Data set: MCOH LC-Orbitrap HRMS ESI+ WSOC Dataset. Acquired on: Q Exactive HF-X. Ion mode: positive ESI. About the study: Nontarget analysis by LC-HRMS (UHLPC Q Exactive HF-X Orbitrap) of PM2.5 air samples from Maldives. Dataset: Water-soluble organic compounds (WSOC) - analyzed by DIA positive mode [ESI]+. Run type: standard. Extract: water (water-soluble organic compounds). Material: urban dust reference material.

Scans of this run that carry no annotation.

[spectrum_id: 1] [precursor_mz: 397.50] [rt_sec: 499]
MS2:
55.0546  8
59.0606  100
67.0544  6
70.0652  5
79.0591  10
86.0417  6
86.1033  11
91.0594  13
95.0535  5
104.1094  22
105.0712  6
115.0543  8
124.9999  7
184.0734  16
END

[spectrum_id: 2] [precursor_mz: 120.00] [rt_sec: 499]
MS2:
53.0389  20
55.0181  18
55.0545  38
60.0446  65
65.0387  26
67.0417  18
67.0543  29
79.0590  23
80.0543  19
82.0725  23
91.0594  42
96.0487  46
109.0522  31
110.0600  100
END

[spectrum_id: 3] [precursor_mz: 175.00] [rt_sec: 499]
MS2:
51.0233  59
53.0389  55
65.0387  90
79.0590  57
84.0874  73
91.0594  100
93.0741  56
95.0534  56
132.0807  55
134.0964  65
136.0757  55
144.0808  54
148.0868  67
162.0912  81
END

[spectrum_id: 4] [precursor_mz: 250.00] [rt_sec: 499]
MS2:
53.0389  5
59.0606  31
65.0387  7
77.0409  5
79.0590  5
89.0657  100
90.0682  5
91.0594  11
95.0534  6
105.0460  4
115.0542  8
133.0858  19
END

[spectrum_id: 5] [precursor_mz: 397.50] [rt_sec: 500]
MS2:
55.0545  8
59.0606  100
67.0544  6
70.0652  6
79.0590  11
86.0417  7
86.1033  13
91.0594  16
95.0535  6
104.1094  24
105.0711  7
115.0543  9
124.9999  8
184.0734  20
END

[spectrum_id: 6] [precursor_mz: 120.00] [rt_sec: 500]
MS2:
53.0389  18
55.0181  17
55.0545  37
60.0446  54
65.0387  24
67.0543  26
79.0590  24
80.0543  20
82.0725  22
91.0594  46
96.0487  40
97.0681  17
109.0522  26
110.0600  100
END

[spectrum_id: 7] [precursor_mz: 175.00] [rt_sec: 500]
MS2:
51.0233  53
65.0387  83
79.0590  55
84.0874  66
91.0594  100
95.0534  56
95.0898  52
120.0808  53
132.0807  53
134.0964  66
136.0757  57
144.0808  53
148.0868  69
162.0912  83
END

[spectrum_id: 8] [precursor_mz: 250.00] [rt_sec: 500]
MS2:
53.0389  7
59.0606  36
65.0387  10
77.0409  7
79.0590  7
89.0657  100
91.0594  13
95.0534  7
105.0459  5
115.0542  10
119.0855  6
128.0620  5
133.0858  20
137.0961  5
END

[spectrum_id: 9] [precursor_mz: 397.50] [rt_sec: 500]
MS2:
55.0545  8
59.0606  100
67.0543  7
79.0590  11
86.0417  6
86.1032  12
91.0594  16
95.0535  6
103.0566  6
104.1093  21
105.0711  8
115.0542  9
124.9998  7
184.0734  16
END

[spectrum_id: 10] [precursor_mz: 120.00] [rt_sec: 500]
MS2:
53.0389  20
55.0181  21
55.0545  38
60.0446  51
65.0387  24
67.0543  28
79.0590  22
80.0543  20
82.0725  24
91.0594  48
96.0487  36
97.0681  20
109.0522  25
110.0600  100
END

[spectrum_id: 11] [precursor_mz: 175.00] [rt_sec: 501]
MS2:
51.0233  57
53.0389  54
65.0387  93
79.0590  56
84.0874  69
91.0593  100
93.0741  53
95.0534  55
119.0855  54
132.0807  58
134.0963  66
136.0757  58
148.0868  69
162.0912  85
END

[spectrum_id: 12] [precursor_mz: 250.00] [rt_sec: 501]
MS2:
53.0389  10
59.0606  47
65.0387  16
77.0409  12
79.0590  10
89.0446  7
89.0657  100
91.0594  21
95.0534  11
105.0459  7
115.0542  14
119.0855  10
133.0859  20
137.0961  8
END
